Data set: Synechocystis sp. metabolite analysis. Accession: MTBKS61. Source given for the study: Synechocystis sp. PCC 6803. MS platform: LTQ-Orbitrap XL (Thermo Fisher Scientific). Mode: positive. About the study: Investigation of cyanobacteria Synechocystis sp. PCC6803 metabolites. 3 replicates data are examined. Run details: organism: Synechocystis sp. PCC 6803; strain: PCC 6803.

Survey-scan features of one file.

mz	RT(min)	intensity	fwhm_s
294.939	14.11	3.3e4	10
193.930	14.11	3.2e4	10
263.061	14.15	2.1e5	13
822.408	14.15	2.0e5	21
508.225	14.15	1.7e5	10
320.109	14.15	1.5e5	13
356.080	14.15	1.2e5	10
290.128	14.15	1.2e5	10
290.142	14.15	1.1e5	10
285.043	14.15	8.9e4	10
220.095	14.15	8.6e4	13
1153.498	14.15	8.1e4	10
430.091	14.15	8.0e4	16
290.125	14.15	7.3e4	10
1146.754	14.15	5.7e4	13
235.176	14.15	5.0e4	43
382.073	14.15	5.0e4	10
364.117	14.15	4.8e4	13
468.207	14.15	4.8e4	8
810.887	14.15	4.3e4	36
843.454	14.15	4.3e4	13
1123.633	14.15	4.0e4	13
242.139	14.15	3.6e4	10
202.071	14.15	3.3e4	13
294.264	14.15	3.3e4	10
408.143	14.19	2.2e5	11
268.104	14.19	1.6e5	8
291.132	14.19	1.4e5	10
1224.535	14.19	1.0e5	8
308.091	14.19	8.8e4	10
954.979	14.19	8.4e4	10
1620.825	14.19	6.1e4	78
1033.385	14.19	4.9e4	10
174.938	14.29	1.6e5	12
481.864	14.33	2.3e5	12
636.842	14.33	2.3e5	12
397.903	14.33	2.2e5	12
431.849	14.33	2.1e5	9
331.913	14.33	1.8e5	12
415.875	14.33	1.7e5	9
